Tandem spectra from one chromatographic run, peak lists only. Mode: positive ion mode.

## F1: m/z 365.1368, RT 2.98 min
[127.0725: 3; 181.0485: 3; 205.0928: 4; 217.2377: 3; 246.0506: 3; 251.1228: 7; 309.1678: 5; 363.1825: 3; 363.2224: 4; 365.1362: 100]

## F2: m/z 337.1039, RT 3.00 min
[107.0442: 2; 178.0636: 3; 197.0071: 1; 207.0317: 2; 239.0766: 1; 281.0157: 1; 299.2580: 1; 335.1171: 2; 335.1828: 6; 337.1038: 100]

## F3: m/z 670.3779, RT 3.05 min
[89.0537: 15; 117.0862: 15; 133.0834: 54; 165.0566: 14; 177.1074: 14; 221.1397: 16; 265.1641: 17; 353.1971: 18; 373.1259: 16; 670.3763: 100]

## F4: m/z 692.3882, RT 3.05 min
[89.0548: 14; 169.0921: 11; 177.1112: 14; 232.1336: 10; 338.1131: 10; 365.1290: 12; 367.2058: 10; 689.3923: 10; 689.9188: 14; 692.3897: 100]

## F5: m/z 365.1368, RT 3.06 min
[109.0614: 2; 131.0100: 2; 147.0061: 2; 246.1051: 2; 253.1053: 2; 304.1561: 3; 305.0949: 2; 318.0830: 2; 363.1787: 6; 365.1369: 100]

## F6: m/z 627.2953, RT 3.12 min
[211.0742: 20; 277.1212: 100; 279.1378: 30; 295.1302: 52; 313.1402: 32; 315.1628: 17; 573.2665: 19; 623.0362: 22; 624.0329: 97; 625.0347: 23]

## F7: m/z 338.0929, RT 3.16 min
[111.0763: 64; 160.1164: 53; 233.0793: 72; 233.1015: 76; 250.0582: 52; 267.2961: 62; 289.1024: 83; 316.0369: 53; 336.1264: 95; 336.2141: 100]

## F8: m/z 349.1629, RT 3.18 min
[76.0318: 15; 131.1064: 16; 192.0659: 15; 208.0578: 18; 219.0765: 19; 268.0988: 16; 287.1198: 15; 291.1541: 17; 347.1815: 42; 349.1598: 100]

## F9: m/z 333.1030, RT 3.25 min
[105.0287: 15; 137.0616: 20; 149.0563: 72; 193.0527: 21; 211.0739: 12; 244.1486: 10; 255.0995: 12; 277.1752: 10; 331.1227: 20; 333.1065: 100]

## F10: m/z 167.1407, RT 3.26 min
[83.0434: 10; 84.9556: 32; 107.0821: 8; 114.0046: 11; 123.0895: 10; 125.0886: 8; 125.9818: 9; 149.1282: 49; 150.1333: 13; 167.1406: 100]

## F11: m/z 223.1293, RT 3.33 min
[151.0740: 5; 165.0895: 5; 167.0561: 5; 172.9411: 6; 187.1162: 8; 189.1550: 6; 200.0999: 5; 200.9649: 8; 216.0957: 8; 223.1288: 100]

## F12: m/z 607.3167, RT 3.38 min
[261.1060: 6; 295.2363: 6; 351.1829: 8; 365.1356: 16; 366.1409: 22; 367.2138: 6; 369.1977: 47; 387.2052: 100; 388.2089: 20; 607.3190: 52]

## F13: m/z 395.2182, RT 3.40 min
[85.0346: 100; 149.0592: 9; 160.1392: 10; 185.1246: 34; 215.0272: 10; 258.0989: 8; 309.1115: 8; 393.2017: 12; 393.2242: 16; 395.2212: 76]

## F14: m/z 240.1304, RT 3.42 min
[105.0288: 26; 117.0875: 12; 123.0404: 2; 163.0732: 100; 164.0769: 8]

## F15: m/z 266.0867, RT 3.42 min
[105.0294: 69; 163.0743: 56; 182.9763: 21; 207.0302: 17; 212.9788: 16; 235.0080: 24; 251.0255: 17; 253.0178: 100; 254.0169: 26; 266.0856: 24]

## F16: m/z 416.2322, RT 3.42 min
[197.0801: 3; 206.0864: 4; 215.0196: 2; 258.1010: 100; 259.1045: 4; 295.0810: 4; 296.0995: 2; 297.1698: 10; 297.6723: 3; 399.1097: 9]

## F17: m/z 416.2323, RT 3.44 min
[131.0834: 5; 175.1102: 8; 253.0895: 9; 258.1005: 100; 259.1040: 13; 296.0982: 12; 297.1718: 18; 331.1333: 5; 399.1149: 11; 416.2337: 5]

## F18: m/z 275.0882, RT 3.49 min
[107.0483: 5; 123.0762: 4; 139.1052: 4; 143.1064: 12; 161.0910: 8; 177.1618: 5; 188.1540: 5; 217.0751: 4; 267.0534: 7; 275.0885: 100]

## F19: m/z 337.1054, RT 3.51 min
[107.0453: 2; 137.0581: 1; 145.0891: 1; 163.0761: 1; 176.1093: 1; 209.0536: 1; 217.0619: 1; 335.1762: 2; 335.2192: 10; 337.1055: 100]

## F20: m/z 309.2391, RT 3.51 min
[149.0589: 29; 192.0564: 20; 193.1166: 27; 253.0840: 20; 262.2166: 20; 275.2053: 20; 285.0607: 20; 290.2066: 29; 293.2199: 22; 309.2375: 100]

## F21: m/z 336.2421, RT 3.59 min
[187.1143: 24; 233.1032: 30; 248.1702: 65; 257.1818: 37; 276.0908: 20; 318.2291: 44; 318.7301: 18; 327.2350: 64; 327.7334: 19; 336.2416: 100]

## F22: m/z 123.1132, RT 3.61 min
[81.0644: 56; 99.9436: 11; 115.9349: 4; 123.1127: 100]

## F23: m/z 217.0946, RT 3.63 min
[105.0283: 46; 131.0007: 33; 131.0522: 29; 174.9549: 28; 185.0462: 50; 185.0966: 26; 187.0661: 30; 187.1134: 100; 195.1069: 28; 196.1185: 82]

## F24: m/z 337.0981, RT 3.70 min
[134.0446: 42; 151.1577: 44; 176.9843: 54; 179.1081: 45; 195.0683: 100; 295.1413: 58; 321.2322: 62; 327.7405: 62; 335.1407: 59; 335.2157: 86]

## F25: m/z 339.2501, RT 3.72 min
[187.1406: 2; 195.1207: 1; 311.0581: 2; 337.1042: 73; 337.2082: 5; 337.2256: 4; 339.2507: 100]

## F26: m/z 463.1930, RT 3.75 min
[121.0938: 4; 183.0695: 4; 193.0584: 4; 335.6756: 4; 345.1364: 5; 377.1930: 5; 460.2699: 4; 461.1732: 4; 461.2891: 11; 463.1933: 100]

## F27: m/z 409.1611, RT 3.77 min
[117.0867: 11; 121.0978: 10; 187.0642: 10; 224.1194: 10; 235.1649: 11; 242.1167: 11; 273.1868: 12; 389.2120: 15; 407.2318: 15; 409.1620: 100]

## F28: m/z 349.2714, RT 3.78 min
[155.0642: 7; 166.1439: 5; 191.1084: 7; 247.1372: 5; 317.1499: 5; 327.7535: 5; 333.2081: 5; 340.3660: 5; 347.1811: 7; 349.2710: 100]

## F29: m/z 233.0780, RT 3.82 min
[83.0842: 5; 95.0790: 4; 97.0988: 5; 121.0966: 4; 160.9895: 5; 204.0553: 5; 216.0111: 4; 217.1597: 8; 231.0649: 5; 233.0773: 100]

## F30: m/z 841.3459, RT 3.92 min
[279.1783: 2; 339.2010: 2; 601.2637: 2; 661.2881: 4; 721.3025: 9; 722.3109: 5; 781.3262: 21; 782.3334: 4; 783.3216: 3; 841.3437: 100]

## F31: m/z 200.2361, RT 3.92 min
[83.0791: 3; 85.0961: 5; 158.0029: 4; 158.9623: 4; 176.9554: 4; 178.9603: 3; 187.9732: 5; 200.2345: 100]

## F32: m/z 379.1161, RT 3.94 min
[150.0574: 6; 191.1072: 10; 208.1232: 7; 257.0721: 8; 273.1694: 9; 280.2359: 7; 345.1172: 7; 359.2846: 7; 377.2379: 12; 379.1176: 100]

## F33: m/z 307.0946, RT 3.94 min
[93.0635: 9; 169.0867: 8; 220.1360: 9; 277.1807: 9; 282.0390: 9; 289.2009: 9; 296.1445: 11; 305.1577: 33; 305.2084: 14; 307.0924: 100]

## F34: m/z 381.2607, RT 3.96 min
[109.0996: 5; 265.1419: 5; 289.0932: 4; 303.1855: 4; 334.2404: 4; 379.1085: 8; 379.1587: 5; 379.2090: 7; 379.2436: 7; 381.2623: 100]

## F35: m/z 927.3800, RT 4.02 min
[305.1877: 2; 507.2356: 2; 627.4507: 3; 747.3124: 2; 807.3341: 7; 808.3358: 3; 867.3629: 19; 868.3618: 6; 869.3634: 2; 927.3815: 100]

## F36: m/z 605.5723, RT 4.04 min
[123.1124: 7; 137.1284: 8; 151.1459: 7; 153.1621: 8; 249.2530: 11; 267.2683: 39; 285.2790: 100; 286.2831: 21; 303.2890: 70; 304.2916: 8]

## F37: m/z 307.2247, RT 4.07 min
[115.0507: 6; 177.1250: 5; 227.1745: 5; 262.2539: 6; 265.2180: 6; 285.9581: 6; 289.1178: 11; 291.2008: 6; 305.2183: 8; 307.2238: 100]

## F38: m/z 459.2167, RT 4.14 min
[126.9534: 15; 149.0538: 24; 161.0592: 20; 235.0791: 23; 409.1626: 14; 427.1909: 100; 441.2094: 50; 442.2121: 16; 457.3129: 27; 459.2190: 75]

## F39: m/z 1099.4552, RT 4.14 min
[337.1022: 2; 429.2905: 2; 799.3409: 2; 919.3919: 2; 920.3934: 3; 979.4040: 2; 1039.4393: 11; 1040.4301: 5; 1041.4425: 4; 1099.4580: 100]

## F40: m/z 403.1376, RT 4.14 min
[105.0263: 12; 113.9629: 12; 149.0574: 100; 190.9520: 9; 193.0636: 13; 300.1647: 9; 398.1209: 9; 401.1945: 10; 401.2214: 18; 401.2864: 12]

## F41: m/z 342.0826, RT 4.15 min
[105.0289: 100; 149.0566: 94; 150.0613: 8; 238.9989: 17; 265.0154: 13; 267.0173: 7; 283.0266: 85; 284.0280: 14; 285.0286: 9; 342.0825: 19]

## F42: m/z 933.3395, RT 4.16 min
[469.0464: 7; 619.2249: 100; 620.2275: 35; 621.2281: 12; 622.2269: 3; 637.2330: 9; 638.2413: 3; 669.3283: 4; 933.3408: 3]

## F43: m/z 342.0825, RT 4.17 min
[105.0290: 80; 149.0569: 93; 150.0601: 10; 238.9987: 17; 265.0129: 17; 281.0301: 10; 283.0252: 100; 284.0294: 10; 285.0302: 13; 342.0806: 9]

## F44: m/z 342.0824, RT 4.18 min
[105.0294: 92; 149.0569: 100; 150.0590: 10; 212.9864: 9; 238.9990: 15; 265.0134: 18; 283.0255: 84; 284.0282: 16; 285.0273: 10; 342.0848: 14]

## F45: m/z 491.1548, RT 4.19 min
[149.0570: 5; 334.0956: 100; 335.0982: 10; 475.1041: 6]

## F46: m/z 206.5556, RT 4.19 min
[95.0368: 7; 105.0292: 100; 108.9528: 8; 163.1119: 4; 179.0017: 12; 185.1133: 6; 195.0461: 6; 197.0105: 7; 202.9833: 5; 204.0495: 12]

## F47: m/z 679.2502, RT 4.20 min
[337.1069: 60; 338.1110: 5; 363.1207: 4; 363.1781: 4; 365.1375: 100; 365.2271: 3; 366.1406: 30; 367.1431: 4; 676.3987: 4; 677.4414: 8]

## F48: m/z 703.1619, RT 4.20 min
[149.0570: 15; 337.1068: 16; 387.2120: 14; 389.0493: 22; 389.1963: 41; 389.2690: 21; 393.2374: 13; 407.0613: 100; 409.0575: 33; 703.1700: 14]

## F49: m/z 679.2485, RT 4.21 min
[269.0826: 3; 337.1067: 44; 338.1104: 11; 339.1067: 3; 363.1231: 5; 363.2489: 3; 365.1374: 100; 366.1384: 18; 367.1375: 3; 677.4064: 5]

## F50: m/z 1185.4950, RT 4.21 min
[337.0966: 2; 483.1437: 3; 705.3405: 2; 825.3641: 2; 1005.4135: 2; 1005.4619: 2; 1066.4604: 3; 1125.4769: 8; 1126.4780: 2; 1185.4916: 100]

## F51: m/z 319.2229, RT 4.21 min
[123.1161: 5; 143.1004: 5; 150.0623: 10; 165.0904: 6; 187.1495: 6; 209.0573: 10; 225.0669: 7; 251.2068: 7; 299.2566: 5; 319.2222: 100]

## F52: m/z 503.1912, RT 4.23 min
[99.0405: 5; 105.0299: 7; 149.0571: 100; 150.0601: 8; 193.0841: 21; 293.1004: 9; 337.1248: 12; 345.2071: 4; 391.2146: 4; 501.2780: 9]

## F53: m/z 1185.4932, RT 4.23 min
[213.1212: 2; 379.2230: 1; 522.2918: 2; 563.2995: 2; 1008.4237: 1; 1065.4169: 1; 1125.4691: 8; 1126.4714: 3; 1183.4993: 2; 1185.4919: 100]

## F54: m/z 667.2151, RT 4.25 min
[335.2191: 2; 337.1047: 100; 338.1068: 21; 339.1124: 2; 339.2469: 6; 353.0991: 12; 373.2290: 3]

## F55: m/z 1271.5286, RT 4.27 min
[469.2690: 3; 756.6171: 2; 971.4478: 2; 1031.4441: 2; 1092.4771: 2; 1151.4628: 2; 1152.4786: 2; 1211.5000: 10; 1212.5049: 4; 1271.5304: 100]

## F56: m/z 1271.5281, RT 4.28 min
[367.2007: 1; 469.2585: 1; 971.4213: 2; 1031.4514: 2; 1092.4825: 2; 1151.4939: 4; 1152.5094: 1; 1211.5082: 7; 1212.5217: 4; 1271.5284: 100]

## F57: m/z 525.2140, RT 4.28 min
[133.1019: 4; 149.0591: 4; 157.0815: 7; 227.1272: 3; 261.1119: 6; 351.2089: 4; 403.1731: 5; 409.1285: 6; 523.3170: 8; 525.2088: 100]

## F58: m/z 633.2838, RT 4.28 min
[248.1246: 11; 255.0524: 13; 337.1046: 56; 337.2330: 24; 367.2088: 14; 630.4392: 11; 631.2645: 13; 631.3651: 34; 631.4313: 15; 633.2805: 100]

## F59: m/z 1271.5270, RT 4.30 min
[345.1952: 2; 972.4364: 3; 1092.4628: 3; 1151.4839: 4; 1152.7527: 2; 1211.5215: 8; 1212.5114: 3; 1213.5001: 3; 1215.5522: 2; 1271.5260: 100]

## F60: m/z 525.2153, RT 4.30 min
[123.0784: 4; 135.1138: 5; 157.0797: 4; 297.1839: 4; 305.1042: 4; 358.1547: 4; 362.1283: 4; 404.1841: 5; 523.3239: 10; 525.2112: 100]

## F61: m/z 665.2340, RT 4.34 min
[335.1318: 2; 337.1046: 57; 338.1071: 11; 339.1097: 4; 351.1208: 100; 352.1216: 18; 353.1280: 6; 365.1412: 4; 663.4140: 2; 663.4511: 2]

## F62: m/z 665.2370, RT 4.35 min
[333.2043: 4; 333.3237: 3; 337.1036: 81; 338.1057: 20; 351.1198: 100; 352.1257: 34; 352.2176: 4; 353.1287: 4; 357.1248: 3; 663.4382: 7]

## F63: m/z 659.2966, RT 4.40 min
[253.1612: 3; 337.1052: 21; 338.1120: 5; 338.2180: 3; 343.2231: 3; 345.1803: 100; 346.1846: 21; 361.2297: 4; 365.1359: 4; 481.3104: 3]

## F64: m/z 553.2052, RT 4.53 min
[177.1088: 3; 333.0937: 5; 388.3065: 4; 431.1709: 4; 550.3183: 2; 550.6462: 3; 551.3207: 15; 551.5681: 3; 551.6544: 9; 553.2047: 100]

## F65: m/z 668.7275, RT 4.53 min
[89.0556: 5; 133.0840: 9; 177.1091: 8; 311.2025: 5; 333.2150: 4; 366.1364: 6; 495.2574: 4; 666.7167: 7; 667.0611: 11; 668.7254: 100]

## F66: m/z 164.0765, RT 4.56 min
[105.0292: 100; 106.0324: 13; 164.0759: 32]

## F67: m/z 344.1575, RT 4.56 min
[105.0292: 14; 163.0729: 100; 164.0767: 11]

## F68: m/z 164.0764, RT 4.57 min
[105.0293: 100; 106.0327: 10; 164.0764: 32]

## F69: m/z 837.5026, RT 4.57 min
[87.0385: 1; 89.0557: 1; 133.0844: 3; 177.1098: 3; 221.1368: 1; 291.2290: 2; 834.4866: 4; 835.0123: 9; 835.5242: 7; 837.4985: 100]

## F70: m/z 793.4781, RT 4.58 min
[89.0545: 2; 133.0824: 6; 177.1101: 4; 221.1353: 2; 247.2030: 3; 291.2324: 2; 790.4651: 5; 790.9913: 9; 791.4940: 9; 793.4725: 100]

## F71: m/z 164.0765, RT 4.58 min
[105.0293: 100; 106.0327: 11; 164.0762: 31]

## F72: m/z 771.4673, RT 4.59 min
[89.0548: 5; 133.0826: 6; 177.1102: 5; 221.1375: 3; 265.1650: 2; 291.2312: 3; 768.4561: 4; 768.9750: 11; 769.4840: 8; 771.4607: 100]

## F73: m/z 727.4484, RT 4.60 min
[89.0546: 48; 133.0821: 98; 177.1092: 55; 221.1369: 32; 247.2049: 39; 265.1639: 24; 291.2299: 36; 724.4252: 58; 724.9551: 100; 725.4579: 85]

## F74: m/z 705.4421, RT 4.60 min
[365.1362: 100; 366.1396: 20]

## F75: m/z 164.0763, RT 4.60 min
[105.0293: 100; 106.0333: 12; 164.0768: 39]

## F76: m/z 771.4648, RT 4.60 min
[133.0837: 4; 166.0899: 2; 177.1077: 4; 221.1389: 2; 243.1506: 3; 291.2347: 3; 768.4507: 4; 768.9771: 9; 769.4811: 10; 771.4612: 100]

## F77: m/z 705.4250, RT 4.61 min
[133.0827: 5; 177.1103: 4; 221.1374: 3; 291.2314: 2; 365.1363: 100; 366.1394: 22; 702.4120: 3; 702.9422: 10; 703.4462: 8; 705.4215: 97]

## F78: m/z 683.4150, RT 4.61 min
[89.0561: 2; 133.0820: 7; 177.1098: 4; 221.1382: 3; 247.2058: 2; 291.2298: 3; 680.4016: 2; 680.9275: 7; 681.4283: 5; 683.4080: 100]

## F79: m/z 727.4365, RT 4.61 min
[89.0546: 2; 133.0831: 5; 177.1095: 3; 221.1391: 2; 247.2067: 1; 291.2328: 2; 724.4258: 2; 724.9558: 10; 725.4583: 5; 727.4341: 100]

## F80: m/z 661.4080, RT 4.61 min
[89.0549: 49; 133.0824: 100; 155.0971: 40; 177.1101: 73; 199.1235: 34; 221.1371: 51; 365.1361: 45; 658.3854: 37; 658.9128: 67; 659.4162: 72]

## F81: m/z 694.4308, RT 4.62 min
[89.0549: 54; 133.0824: 79; 144.0729: 41; 166.0883: 37; 177.1089: 55; 188.1009: 45; 210.1154: 41; 291.2318: 38; 691.3950: 100; 691.8978: 57]

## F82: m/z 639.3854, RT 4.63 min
[89.0546: 3; 133.0827: 4; 155.0964: 2; 177.1105: 3; 221.1385: 2; 291.2319: 2; 636.3727: 2; 636.8984: 5; 637.4052: 4; 639.3824: 100]

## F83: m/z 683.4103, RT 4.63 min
[89.0536: 3; 133.0831: 4; 177.1106: 4; 221.1374: 2; 291.2307: 3; 365.1352: 2; 680.3994: 2; 680.9257: 7; 681.4313: 6; 683.4075: 100]

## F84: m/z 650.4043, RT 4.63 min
[89.0540: 97; 133.0831: 81; 166.0889: 61; 177.1107: 76; 188.1003: 47; 210.1170: 50; 232.1281: 46; 337.1031: 80; 647.3730: 100; 647.8766: 86]

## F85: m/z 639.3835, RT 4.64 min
[89.0541: 2; 133.0827: 6; 177.1101: 3; 199.1228: 2; 247.2061: 2; 291.2312: 2; 636.3732: 2; 636.9031: 4; 637.4027: 4; 639.3825: 100]

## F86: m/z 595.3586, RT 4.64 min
[89.0545: 2; 133.0836: 6; 165.0888: 1; 177.1122: 3; 221.1368: 2; 291.2315: 2; 592.3445: 3; 592.8585: 3; 593.3792: 3; 595.3558: 100]

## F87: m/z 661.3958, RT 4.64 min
[89.0546: 2; 133.0829: 5; 177.1107: 4; 291.2349: 2; 365.1387: 3; 658.3898: 2; 658.7191: 2; 658.9119: 4; 659.4073: 3; 661.3953: 100]

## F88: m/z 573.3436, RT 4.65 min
[89.0549: 2; 133.0820: 3; 177.1103: 5; 199.1240: 2; 221.1382: 2; 291.2304: 2; 570.3309: 4; 570.8569: 3; 571.3620: 3; 573.3425: 100]

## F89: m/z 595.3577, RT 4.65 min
[89.0545: 2; 133.0834: 5; 177.1090: 4; 221.1380: 2; 291.2329: 2; 584.3594: 2; 592.3488: 3; 592.8767: 4; 593.3815: 3; 595.3561: 100]

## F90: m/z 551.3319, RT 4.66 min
[89.0557: 3; 133.0821: 4; 177.1111: 6; 199.1246: 2; 247.2052: 2; 291.2346: 2; 548.3217: 3; 548.8495: 3; 549.3507: 2; 551.3293: 100]

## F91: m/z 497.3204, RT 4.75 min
[85.0957: 2; 89.0547: 5; 133.0831: 9; 177.1109: 5; 221.1384: 2; 327.1991: 3; 494.3169: 3; 494.8134: 1; 495.3791: 5; 497.3192: 100]

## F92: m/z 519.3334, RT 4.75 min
[517.3719: 100; 519.3328: 49]

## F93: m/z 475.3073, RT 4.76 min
[89.0547: 3; 133.0838: 2; 472.8017: 2; 473.3448: 100; 475.3064: 56]

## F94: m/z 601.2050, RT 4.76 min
[221.1376: 2; 233.0765: 4; 234.0798: 3; 319.2263: 2; 365.1328: 2; 381.0902: 5; 479.1701: 5; 598.3973: 2; 599.3631: 1; 601.2048: 100]

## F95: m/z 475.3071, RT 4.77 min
[89.0552: 3; 133.0824: 3; 177.1108: 4; 472.2994: 2; 473.3454: 100; 475.3063: 81]

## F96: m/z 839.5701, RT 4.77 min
[133.0857: 1; 835.6179: 1; 836.6332: 1; 837.5621: 2; 839.5692: 100]

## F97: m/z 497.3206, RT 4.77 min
[89.0559: 6; 133.0820: 3; 155.0977: 2; 177.1112: 5; 395.2253: 2; 494.3116: 2; 494.8151: 2; 495.3543: 1; 495.3847: 2; 497.3192: 100]

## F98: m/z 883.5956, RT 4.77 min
[879.6480: 1; 880.6466: 1; 881.5536: 1; 883.5965: 100]

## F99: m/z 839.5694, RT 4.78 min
[835.6143: 1; 836.6181: 1; 839.5689: 100]

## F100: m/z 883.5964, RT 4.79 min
[879.6387: 1; 880.6462: 1; 883.5953: 100]

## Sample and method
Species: Homo sapiens
MS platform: maXis
Study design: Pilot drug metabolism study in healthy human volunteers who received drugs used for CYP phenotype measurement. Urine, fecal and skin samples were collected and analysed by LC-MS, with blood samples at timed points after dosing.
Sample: clinical group: healthy; material: skin
Data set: DrugMetabolism
